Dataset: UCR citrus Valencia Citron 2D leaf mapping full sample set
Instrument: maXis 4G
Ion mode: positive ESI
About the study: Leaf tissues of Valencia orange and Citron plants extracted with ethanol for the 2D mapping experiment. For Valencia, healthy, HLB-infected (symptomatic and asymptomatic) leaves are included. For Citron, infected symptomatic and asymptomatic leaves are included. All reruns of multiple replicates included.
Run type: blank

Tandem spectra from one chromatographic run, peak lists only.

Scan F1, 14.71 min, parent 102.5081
# MZ	Abundance
88.0215	100
79.0163	77
97.0286	24
90.9971	15
84.9594	12
80.0321	8
91.0253	7
99.0011	7
100.0283	6
92.0152	6
77.0141	5
89.9987	4
92.9473	4

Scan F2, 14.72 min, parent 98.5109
# MZ	Abundance
87.0027	100
96.0078	98
97.0077	49
88.0023	17
77.9995	15
78.9997	9
86.0009	4
79.0177	4
84.0053	4
82.9959	3
85.0207	3

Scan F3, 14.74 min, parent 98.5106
# MZ	Abundance
87.0023	100
96.0074	53
97.0100	12
77.9969	9
88.0034	7
90.9457	6
79.0170	4
86.0052	4
89.9644	3

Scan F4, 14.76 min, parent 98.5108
# MZ	Abundance
87.0024	100
96.0081	89
77.9977	16
88.0023	10
90.9468	7
97.0065	6
88.0237	5
74.9398	4
78.9982	3
95.0076	3
95.9850	3

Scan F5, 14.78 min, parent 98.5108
# MZ	Abundance
87.0026	100
96.0078	41
97.0077	15
77.9989	12
88.0038	6
82.9960	4
89.0056	4

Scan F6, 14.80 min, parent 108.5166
# MZ	Abundance
87.0031	100
96.0078	75
77.9980	27
97.0274	23
86.0069	19
97.0103	11
106.0332	10
95.0064	10
88.0213	7
98.0230	5
105.0138	5
95.0349	4
97.9516	4
99.9444	4

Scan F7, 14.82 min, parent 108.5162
# MZ	Abundance
87.0022	100
96.0068	82
97.0277	51
77.9965	32
86.0062	22
95.0104	18
77.0007	9
85.0068	9
90.9490	7
106.0313	6
99.9476	5
100.0572	5
74.9407	4

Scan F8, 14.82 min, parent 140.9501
# MZ	Abundance
140.9503	100
98.9736	23
113.9634	19
116.9835	11
112.9553	8
131.9749	8
128.9513	8
107.9469	6
102.9447	6
133.9723	6
97.9692	5
129.9539	5
135.0060	5
89.9399	5

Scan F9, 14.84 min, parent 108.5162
# MZ	Abundance
87.0036	100
96.0090	60
106.0349	49
97.0267	29
77.9969	24
98.0137	23
95.0098	19
99.9448	13
85.0502	10
82.9967	9
86.0076	9
104.0171	8
97.1230	8
88.0232	8

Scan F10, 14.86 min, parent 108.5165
# MZ	Abundance
87.0026	100
96.0079	56
86.0062	21
77.9980	14
97.0261	11
105.0136	11
106.0333	10
88.0235	9
77.0014	8
90.9470	7
82.9956	6
98.0146	6
99.9424	6
97.9861	5

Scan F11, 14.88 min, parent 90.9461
# MZ	Abundance
87.0027	100
90.9431	18
88.0217	17
85.0217	16
77.9988	13
88.0041	12
74.9320	4

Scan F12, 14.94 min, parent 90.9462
# MZ	Abundance
87.0027	100
88.0028	42
89.0028	36
88.0225	29
90.9459	26
78.9971	14
84.9438	7
77.9953	3

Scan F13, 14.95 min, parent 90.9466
# MZ	Abundance
87.0032	100
90.9441	41
77.9971	19
81.9346	12
82.9962	12
88.0045	10

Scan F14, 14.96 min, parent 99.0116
# MZ	Abundance
87.0037	100
96.0079	26
77.9983	18
86.0040	15
90.9469	14
97.0101	9
83.9981	6
88.0030	5
82.9891	4
78.9988	4
81.9436	4
95.0114	4

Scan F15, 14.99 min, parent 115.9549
# MZ	Abundance
90.9470	100
100.9386	21
108.9565	11
101.9361	9
106.9400	9
99.9220	7
113.9662	7
